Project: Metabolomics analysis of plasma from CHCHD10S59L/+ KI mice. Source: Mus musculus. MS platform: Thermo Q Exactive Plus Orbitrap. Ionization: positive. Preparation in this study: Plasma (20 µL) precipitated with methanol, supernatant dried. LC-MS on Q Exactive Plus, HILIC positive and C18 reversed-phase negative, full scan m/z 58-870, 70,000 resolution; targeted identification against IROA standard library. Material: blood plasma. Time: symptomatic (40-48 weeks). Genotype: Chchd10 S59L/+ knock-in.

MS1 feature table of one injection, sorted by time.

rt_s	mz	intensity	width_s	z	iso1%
10	123.100	3.1e5	5	-	-
11	83.061	1.6e6	65	-	-
11	124.087	5.2e5	11	-	-
11	130.159	3.8e5	11	-	-
14	75.101	4.1e5	7	-	-
14	112.076	5.5e5	3	-	-
17	151.097	3.0e5	16	-	-
20	104.071	3.3e5	29	-	-
20	124.087	5.0e5	9	-	-
21	146.981	3.9e5	54	-	-
22	112.076	5.8e5	13	-	-
22	130.159	4.1e5	42	-	-
25	123.100	3.3e5	11	-	-
27	75.101	4.9e5	7	-	-
32	124.087	5.2e5	11	-	-
35	123.100	3.4e5	12	-	-
36	112.076	5.9e5	7	-	-
36	114.067	3.3e5	31	-	-
37	141.959	4.1e5	64	-	-
38	123.100	3.2e5	4	-	-
39	120.102	4.0e5	33	1	6
41	151.097	3.3e5	31	-	-
41	124.087	4.8e5	5	-	-
43	111.092	3.0e5	1	-	-
44	102.092	3.7e5	9	-	-
44	112.076	5.9e5	9	-	-
44	527.851	5.0e5	50	-	-
45	124.087	5.2e5	22	-	-
45	120.102	3.9e5	22	-	-
45	104.071	3.1e5	12	-	-
46	112.076	5.9e5	13	-	-
47	111.092	3.0e5	4	-	-
49	139.988	5.1e5	8	-	-
50	111.092	3.2e5	3	-	-
50	70.066	3.3e5	35	-	-
54	102.092	3.7e5	19	-	-
57	807.223	3.8e5	5	-	-
57	123.100	3.8e5	23	-	-
60	508.829	3.8e5	52	-	-
61	112.076	5.1e5	2	-	-
61	737.144	3.7e5	4	-	-
61	255.066	5.5e5	3	1	16
62	112.076	4.3e5	2	-	-
62	243.102	3.2e5	3	1	19
63	133.053	3.5e5	2	-	-
63	134.060	1.5e6	2	1	10
65	724.625	4.1e5	3	1	46
65	331.043	1.1e6	3	-	-
65	766.658	8.6e5	3	-	-
65	846.759	3.3e5	4	-	-
65	792.674	6.1e5	4	1	57
65	782.653	4.2e5	3	-	-
65	869.726	4.0e5	3	-	-
66	806.653	5.2e5	3	1	65
66	364.343	4.4e5	3	-	-
66	778.622	4.4e5	2	1	55
66	764.643	7.6e5	3	1	51
66	577.521	6.1e5	4	-	-
66	808.668	4.4e5	4	1	58
66	792.637	3.7e5	3	-	-
66	794.653	3.5e5	3	-	-
66	601.521	3.0e5	5	-	-
66	336.312	9.4e5	3	-	-
66	319.285	7.8e5	4	1	26
66	780.637	6.4e5	3	1	49
66	790.658	5.0e5	3	1	58
66	822.647	3.7e5	3	1	65
66	790.622	3.7e5	3	1	48
66	778.659	3.7e5	3	1	63
66	752.643	3.3e5	3	-	-
66	793.641	3.1e5	3	-	-
66	603.536	3.0e5	4	-	-
66	279.196	1.8e6	3	-	-
66	679.569	1.5e6	4	1	57
66	740.549	1.5e6	3	1	53
66	261.186	1.0e6	3	1	19
66	695.563	7.0e5	3	-	-
66	416.269	5.3e5	4	-	-
66	722.609	5.3e5	3	1	72
66	575.506	5.0e5	4	1	42
66	820.632	4.8e5	4	1	53
66	764.608	4.6e5	3	1	61
66	219.211	4.4e5	7	-	-
66	796.630	3.7e5	3	-	-
66	372.363	3.4e5	4	-	-
66	766.622	3.3e5	3	-	-
66	776.642	3.2e5	3	-	-
66	820.669	3.2e5	3	-	-
66	748.612	3.2e5	3	-	-
66	806.616	3.1e5	3	-	-
66	762.594	3.1e5	3	-	-
66	708.580	3.0e5	3	-	-
67	693.548	2.0e6	3	1	51
67	869.377	1.8e6	3	-	-
67	738.605	1.7e6	3	-	-
67	301.217	1.7e6	4	-	-
67	632.397	1.5e6	3	1	44
67	712.592	1.1e6	4	1	63
67	784.575	1.0e6	4	-	-
67	794.616	7.4e5	3	1	55
67	687.574	7.2e5	3	1	66
67	701.553	7.0e5	4	-	-
67	703.568	6.9e5	3	-	-
67	666.533	6.8e5	3	-	-
67	750.567	6.4e5	3	-	-
67	318.215	6.0e5	8	-	-
67	767.662	5.7e5	3	-	-
67	229.196	5.4e5	5	-	-
67	722.595	5.3e5	3	-	-
67	647.542	4.9e5	2	-	-
67	141.070	4.9e5	5	-	-
67	636.558	4.7e5	2	-	-
67	215.180	4.7e5	6	-	-
67	381.353	4.6e5	5	-	-
67	740.613	4.1e5	3	-	-
67	760.588	4.1e5	3	-	-
67	685.558	3.9e5	2	-	-
67	734.574	3.8e5	3	-	-
67	780.602	3.8e5	3	1	42
67	761.593	3.8e5	3	-	-
67	617.516	3.7e5	4	-	-
67	287.274	3.6e5	4	-	-
67	776.606	3.6e5	2	-	-
67	804.638	3.5e5	3	1	54
67	711.577	3.4e5	3	-	-
67	750.626	3.3e5	3	-	-
67	724.539	3.3e5	2	-	-
67	665.463	3.1e5	3	-	-
67	810.612	2.9e5	2	-	-
67	719.563	1.6e6	3	1	51
67	714.607	9.6e5	3	1	57
67	189.164	6.1e5	6	-	-
67	680.482	5.8e5	3	1	50
67	786.590	5.7e5	4	1	63
67	259.243	4.5e5	6	-	-
67	311.186	3.4e5	4	-	-
67	808.632	3.4e5	3	1	69
67	801.553	3.3e5	3	-	-
67	750.593	2.9e5	2	-	-
67	615.370	1.7e6	3	1	43
67	621.312	1.1e6	3	1	35
67	205.123	5.8e5	6	-	-
67	631.496	4.7e5	4	1	43
67	661.558	4.6e5	5	-	-
67	590.484	4.4e5	3	-	-
67	217.196	3.9e5	5	-	-
67	325.202	3.8e5	4	-	-
67	280.200	3.6e5	4	-	-
67	615.500	3.4e5	4	1	50
67	686.560	3.2e5	2	-	-
67	589.484	3.1e5	4	-	-
67	285.259	2.9e5	4	-	-
67	578.524	2.9e5	3	-	-
68	315.196	1.8e6	4	1	25
68	752.584	1.6e6	3	1	45
68	576.468	9.5e5	3	1	40
68	739.609	9.5e5	3	-	-
68	733.543	8.5e5	3	1	49
68	638.339	7.9e5	3	-	-
68	219.175	7.7e5	8	-	-
68	668.548	6.1e5	4	1	60
68	640.517	5.6e5	3	1	63
68	203.180	5.6e5	6	-	-
68	710.575	5.2e5	5	-	-
68	778.595	5.0e5	3	1	35
68	749.538	4.1e5	4	-	-
68	143.086	4.0e5	6	-	-
68	631.365	3.8e5	3	-	-
68	227.128	3.6e5	4	-	-
68	223.133	3.5e5	5	-	-
68	728.584	3.4e5	3	-	-
68	800.571	3.4e5	4	-	-
68	183.102	3.2e5	3	-	-
68	743.562	3.1e5	2	-	-
68	652.553	2.9e5	2	-	-
68	349.202	1.7e6	9	1	26
68	770.594	1.3e6	5	1	44
68	365.197	1.2e6	5	-	-
68	347.186	1.1e6	5	1	24
68	648.392	9.6e5	3	1	39
68	717.548	6.1e5	5	1	50
68	397.384	5.2e5	5	1	36
68	785.579	5.1e5	4	-	-
68	384.371	5.0e5	5	-	-
68	702.556	4.9e5	3	-	-
68	375.218	4.7e5	6	-	-
68	397.348	4.5e5	6	-	-
68	766.562	4.4e5	4	-	-
68	339.290	4.2e5	5	-	-
68	329.176	4.2e5	4	-	-
68	605.480	4.0e5	5	-	-
68	313.275	4.0e5	5	-	-
68	162.136	3.7e5	5	-	-
68	626.481	3.3e5	2	-	-
68	667.536	3.2e5	3	-	-
68	704.571	2.9e5	4	-	-
68	331.191	1.4e6	10	-	-
68	682.366	1.3e6	3	1	33
68	257.227	7.1e5	5	-	-
68	128.063	6.0e5	6	-	-
